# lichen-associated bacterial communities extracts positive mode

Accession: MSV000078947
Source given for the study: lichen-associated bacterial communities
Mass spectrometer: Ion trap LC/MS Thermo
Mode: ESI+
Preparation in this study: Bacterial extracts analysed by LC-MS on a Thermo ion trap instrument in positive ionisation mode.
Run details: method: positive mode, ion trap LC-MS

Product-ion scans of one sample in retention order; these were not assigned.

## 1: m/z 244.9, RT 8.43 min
mass: 119.8, 152.8, 179.2, 181.1, 199.1, 227.0
INTENSITY: 3, 13, 3, 100, 2, 55

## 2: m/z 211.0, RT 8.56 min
mass: 69.9, 71.1, 83.8, 84.6, 86.0, 97.7, 100.9, 109.1, 111.0, 123.0, 126.0, 126.8, 136.9, 138.1, 140.0, 141.1, 146.8, 150.2, 152.8, 153.7, 154.8, 157.3, 166.2, 167.0, 172.7, 175.0, 176.6, 181.6, 183.0, 187.6, 192.0, 193.0, 194.1, 195.9, 196.9, 211.3
INTENSITY: 59, 5, 3, 4, 39, 4, 4, 7, 7, 3, 3, 17, 3, 8, 9, 11, 15, 5, 3, 6, 5, 15, 15, 13, 3, 20, 2, 4, 87, 5, 7, 100, 21, 4, 2, 6

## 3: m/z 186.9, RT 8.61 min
mass: 71.9, 88.2, 89.0, 106.6, 111.8, 114.1, 114.9, 117.6, 122.9, 126.0, 126.6, 128.9, 130.9, 135.8, 143.0, 145.0, 146.8, 148.9, 153.6, 155.1, 158.2, 159.4, 162.7, 163.7, 168.1, 168.8, 169.6, 171.2, 172.8, 175.7, 176.7, 181.0, 181.7, 183.0, 184.0, 187.0
INTENSITY: 6, 5, 3, 7, 4, 5, 29, 3, 3, 4, 4, 47, 6, 7, 12, 8, 58, 5, 32, 5, 13, 11, 3, 100, 8, 4, 11, 3, 14, 20, 3, 40, 64, 22, 3, 14

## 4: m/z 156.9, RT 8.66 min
mass: 55.1, 57.3, 68.8, 70.7, 72.0, 83.2, 84.0, 99.5, 100.1, 100.7, 111.1, 111.9, 128.0, 128.9, 138.7, 139.8
INTENSITY: 10, 2, 5, 2, 72, 13, 6, 15, 8, 24, 9, 100, 11, 75, 6, 22

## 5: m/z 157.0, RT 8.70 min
mass: 54.8, 71.3, 72.0, 72.8, 74.7, 83.0, 84.0, 99.8, 100.8, 108.7, 111.2, 111.9, 127.9, 128.8, 129.5, 134.0, 138.6, 139.6, 147.8
INTENSITY: 9, 11, 90, 4, 3, 14, 23, 21, 39, 3, 25, 90, 24, 100, 3, 3, 8, 40, 3

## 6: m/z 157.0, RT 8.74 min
mass: 54.8, 71.3, 72.0, 73.0, 83.0, 84.0, 98.1, 99.9, 100.8, 106.8, 111.9, 124.9, 127.9, 128.9, 139.7, 140.6, 157.0
INTENSITY: 6, 8, 100, 7, 18, 30, 4, 11, 19, 3, 64, 3, 14, 77, 55, 3, 3

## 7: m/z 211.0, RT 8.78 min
mass: 68.9, 69.9, 70.6, 85.3, 86.0, 98.2, 107.2, 109.0, 124.8, 126.0, 127.1, 128.8, 138.8, 151.0, 155.1, 163.1, 166.4, 167.1, 168.9, 174.9, 183.0, 191.9, 193.0, 194.0, 204.2, 210.9
INTENSITY: 6, 100, 6, 16, 95, 8, 13, 7, 4, 2, 24, 5, 5, 9, 27, 8, 13, 4, 9, 12, 94, 15, 54, 11, 29, 4

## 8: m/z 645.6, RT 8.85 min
mass: 412.8, 492.7, 530.5, 545.3, 556.0, 570.2, 574.1, 577.2, 581.0, 585.6, 603.0, 616.9, 627.5
INTENSITY: 53, 61, 16, 8, 3, 25, 19, 36, 23, 100, 31, 38, 40

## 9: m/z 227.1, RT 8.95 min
mass: 86.0, 100.0, 114.0, 115.2, 117.0, 121.0, 133.1, 140.5, 143.0, 143.9, 148.4, 152.9, 156.9, 158.7, 170.8, 173.0, 177.0, 180.1, 180.9, 181.9, 188.4, 191.4, 195.1, 196.8, 197.8, 199.0, 207.9, 209.0, 220.1, 225.4
INTENSITY: 15, 16, 4, 5, 10, 5, 4, 3, 4, 2, 5, 8, 5, 4, 5, 3, 3, 3, 19, 4, 3, 6, 2, 7, 2, 22, 4, 100, 9, 6

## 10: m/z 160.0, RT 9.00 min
mass: 88.7, 106.4, 111.8, 114.0, 114.8, 118.3, 128.8, 130.0, 131.1, 132.1, 135.4, 142.7, 146.0, 146.7, 152.2, 159.8
INTENSITY: 22, 13, 11, 9, 12, 33, 54, 4, 43, 100, 3, 8, 13, 6, 13, 7

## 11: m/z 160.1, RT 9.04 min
mass: 88.5, 96.9, 114.9, 130.2, 131.3, 132.1, 133.0, 133.7, 148.8, 158.2
INTENSITY: 3, 8, 2, 7, 15, 100, 28, 4, 4, 2

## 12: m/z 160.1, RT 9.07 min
mass: 88.8, 96.9, 107.9, 114.9, 115.5, 123.4, 127.7, 128.8, 130.0, 131.2, 132.2, 133.4, 135.8, 142.1, 145.2, 146.3, 154.0, 160.1
INTENSITY: 3, 4, 5, 15, 4, 4, 4, 13, 8, 14, 100, 11, 5, 2, 8, 5, 5, 8

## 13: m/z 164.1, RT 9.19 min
mass: 94.0, 105.2, 117.0, 120.4, 121.1, 122.2, 122.9, 135.4, 137.2, 145.7, 146.9, 148.5, 162.6
INTENSITY: 52, 30, 79, 10, 33, 11, 16, 100, 64, 18, 47, 9, 47

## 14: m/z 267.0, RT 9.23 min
mass: 152.1, 154.4, 202.9, 209.2, 210.5, 211.2, 213.1, 217.7, 219.5, 220.4, 243.0, 243.7, 248.5, 253.1, 258.2, 266.8
INTENSITY: 4, 2, 100, 5, 6, 6, 3, 5, 23, 28, 12, 43, 7, 4, 4, 3

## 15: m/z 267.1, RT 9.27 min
mass: 183.7, 202.9, 206.9, 210.2, 212.2, 213.0, 215.3, 217.2, 218.0, 218.9, 219.7, 220.4, 241.6, 242.3, 243.7, 248.0, 248.6
INTENSITY: 4, 100, 5, 10, 6, 4, 3, 8, 14, 7, 19, 25, 3, 4, 22, 4, 3

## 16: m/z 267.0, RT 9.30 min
mass: 115.9, 138.8, 152.2, 157.6, 202.9, 207.9, 211.7, 214.4, 215.7, 216.4, 217.3, 218.5, 219.6, 220.5, 231.1, 243.4, 253.4, 266.8
INTENSITY: 5, 2, 4, 3, 100, 5, 7, 6, 10, 4, 17, 6, 12, 20, 4, 56, 6, 2

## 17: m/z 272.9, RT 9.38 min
mass: 81.0, 92.3, 99.0, 108.9, 136.2, 144.8, 155.9, 159.0, 165.7, 173.9, 174.7, 188.9, 190.9, 198.0, 201.3, 210.2, 212.4, 214.1, 214.9, 217.2, 217.9, 227.3, 228.7, 230.8, 233.7, 235.9, 240.1, 242.8, 248.9, 254.1, 254.9, 258.8, 261.8, 262.8, 271.2, 272.8
INTENSITY: 5, 8, 5, 4, 5, 10, 13, 100, 32, 6, 6, 4, 23, 20, 13, 26, 2, 4, 23, 13, 20, 4, 8, 7, 15, 13, 8, 16, 60, 18, 81, 29, 13, 16, 34, 7

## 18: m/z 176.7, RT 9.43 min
mass: 81.0, 98.9, 120.4, 133.1, 134.5, 149.0, 158.9, 176.9
INTENSITY: 7, 2, 2, 2, 34, 7, 96, 100

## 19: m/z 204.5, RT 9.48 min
mass: 81.0, 93.7, 103.0, 113.8, 119.9, 131.0, 132.0, 134.0, 137.8, 147.0, 148.8, 158.0, 161.3, 162.5, 164.0, 171.1, 174.5, 176.9, 180.7, 186.0, 186.9, 187.8, 189.2, 190.1, 193.1, 194.9, 201.5, 204.1
INTENSITY: 3, 4, 5, 8, 4, 26, 3, 12, 5, 14, 2, 11, 3, 11, 2, 6, 2, 55, 9, 27, 20, 4, 12, 4, 10, 13, 12, 100

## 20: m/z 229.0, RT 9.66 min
mass: 71.0, 82.7, 100.9, 110.8, 128.7, 140.8, 145.3, 146.0, 146.8, 181.9, 187.0, 193.0, 205.0, 210.1, 210.9, 228.9
INTENSITY: 3, 7, 7, 9, 47, 11, 2, 3, 53, 2, 5, 19, 3, 14, 100, 7

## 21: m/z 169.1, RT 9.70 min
mass: 70.0, 98.0, 125.3, 126.9, 136.0, 140.4, 141.0, 152.1
INTENSITY: 100, 11, 7, 6, 6, 4, 54, 20

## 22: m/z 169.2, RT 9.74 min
mass: 70.0, 92.0, 96.1, 98.0, 113.0, 124.0, 126.0, 137.3, 137.9, 141.0, 150.9, 152.1
INTENSITY: 100, 4, 5, 8, 7, 25, 3, 6, 3, 64, 3, 15

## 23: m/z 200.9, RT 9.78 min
mass: 85.9, 100.9, 110.9, 118.9, 127.8, 128.8, 146.0, 146.8, 153.0, 154.8, 155.9, 173.0, 176.7, 182.1, 182.8, 200.6
INTENSITY: 3, 4, 11, 3, 8, 100, 3, 16, 8, 4, 8, 43, 3, 6, 40, 5

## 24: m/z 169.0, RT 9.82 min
mass: 69.9, 98.1, 113.0, 124.0, 124.9, 140.1, 141.0, 151.0, 151.9, 165.4
INTENSITY: 100, 4, 9, 8, 5, 4, 47, 4, 11, 6

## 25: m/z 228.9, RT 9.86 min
mass: 81.2, 110.9, 118.1, 128.8, 131.0, 133.4, 140.8, 145.2, 146.1, 146.8, 187.0, 193.0, 210.3, 211.0, 228.8
INTENSITY: 2, 13, 5, 86, 2, 3, 13, 3, 7, 100, 4, 32, 26, 93, 3

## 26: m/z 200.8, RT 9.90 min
mass: 86.0, 110.8, 127.5, 128.1, 128.8, 146.2, 146.8, 152.9, 155.0, 156.0, 159.0, 169.7, 173.0, 177.5, 182.2, 182.9
INTENSITY: 3, 21, 4, 10, 100, 4, 29, 7, 2, 3, 5, 2, 38, 2, 2, 73

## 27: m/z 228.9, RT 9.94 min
mass: 82.7, 100.9, 110.9, 128.8, 140.9, 146.8, 193.0, 210.0, 210.8, 228.8
INTENSITY: 7, 6, 4, 54, 13, 58, 19, 4, 100, 5

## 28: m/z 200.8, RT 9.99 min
mass: 101.0, 110.8, 128.8, 146.8, 153.2, 158.8, 173.0, 176.7, 183.0
INTENSITY: 3, 16, 100, 15, 4, 5, 11, 5, 45

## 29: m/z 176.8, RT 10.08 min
mass: 112.9, 118.1, 119.9, 129.0, 130.8, 135.0, 149.1, 158.9, 160.9, 165.5, 171.6, 176.8
INTENSITY: 7, 3, 5, 2, 3, 7, 7, 100, 4, 3, 3, 70

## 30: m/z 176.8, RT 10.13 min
mass: 135.1, 147.9, 149.0, 152.5, 158.2, 158.9, 166.5, 176.8
INTENSITY: 7, 3, 14, 3, 16, 100, 3, 59

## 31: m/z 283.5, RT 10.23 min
mass: 98.2, 136.1, 192.6, 200.7, 211.1, 223.2, 225.0, 229.0, 236.6, 239.3, 247.0, 251.2, 259.8, 261.1, 265.0, 266.2, 270.3, 277.3
INTENSITY: 4, 16, 8, 13, 9, 8, 5, 2, 2, 5, 32, 6, 14, 11, 100, 8, 2, 11

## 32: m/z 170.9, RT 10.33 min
mass: 57.0, 70.2, 71.9, 73.1, 88.9, 92.1, 93.1, 95.8, 97.8, 100.0, 108.9, 111.8, 113.3, 114.1, 115.0, 124.2, 124.9, 126.0, 128.9, 129.8, 130.7, 141.2, 142.9, 146.3, 147.1, 148.1, 151.7, 153.0, 154.2, 155.9, 159.0, 167.4, 171.1
INTENSITY: 4, 6, 36, 9, 39, 33, 14, 12, 5, 3, 7, 14, 3, 5, 4, 8, 14, 64, 3, 4, 4, 4, 100, 11, 10, 6, 3, 17, 20, 17, 4, 5, 2

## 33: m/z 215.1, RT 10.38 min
mass: 140.9, 156.9, 157.8, 158.9, 169.0, 187.0, 197.0
INTENSITY: 29, 8, 100, 12, 26, 6, 72

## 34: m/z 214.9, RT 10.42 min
mass: 140.8, 142.0, 157.8, 158.8, 169.0, 187.0, 196.4, 197.0
INTENSITY: 15, 3, 100, 5, 12, 4, 6, 38

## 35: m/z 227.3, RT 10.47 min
mass: 86.1, 96.2, 99.2, 100.1, 112.8, 114.0, 115.9, 117.1, 135.3, 138.9, 153.1, 157.2, 166.0, 166.9, 171.0, 175.8, 188.0, 194.2, 195.0, 198.1, 199.0, 209.0, 210.0, 210.9, 227.1
INTENSITY: 9, 4, 3, 12, 2, 5, 11, 3, 7, 6, 3, 4, 3, 3, 4, 3, 2, 5, 6, 3, 19, 100, 15, 4, 2

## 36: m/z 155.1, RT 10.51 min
mass: 56.8, 70.1, 70.9, 82.1, 98.9, 113.0, 114.0, 119.8, 125.7, 126.9, 128.0, 130.5, 131.7, 137.0, 138.1, 145.7, 149.8
INTENSITY: 16, 32, 4, 4, 13, 6, 5, 2, 5, 100, 4, 2, 13, 4, 2, 3, 2

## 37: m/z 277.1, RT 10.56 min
mass: 86.0, 124.9, 136.0, 147.3, 151.0, 202.4, 203.1, 230.3, 231.0, 231.9, 247.9, 249.0, 258.9
INTENSITY: 6, 6, 100, 6, 3, 4, 16, 3, 87, 5, 3, 70, 23

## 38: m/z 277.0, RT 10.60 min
mass: 85.4, 86.1, 107.0, 125.1, 135.0, 136.0, 147.1, 171.0, 173.9, 186.1, 202.8, 203.7, 221.3, 231.0, 232.0, 249.0, 259.0
INTENSITY: 3, 4, 3, 6, 4, 100, 4, 6, 2, 3, 19, 3, 2, 82, 3, 73, 24

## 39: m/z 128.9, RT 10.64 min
mass: 72.1, 101.0, 105.6, 110.9
INTENSITY: 14, 22, 5, 100

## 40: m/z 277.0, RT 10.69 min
mass: 85.9, 118.8, 125.1, 136.0, 146.8, 170.9, 203.0, 231.0, 244.5, 249.0, 259.0, 260.1
INTENSITY: 9, 2, 6, 100, 4, 3, 7, 72, 2, 66, 22, 4
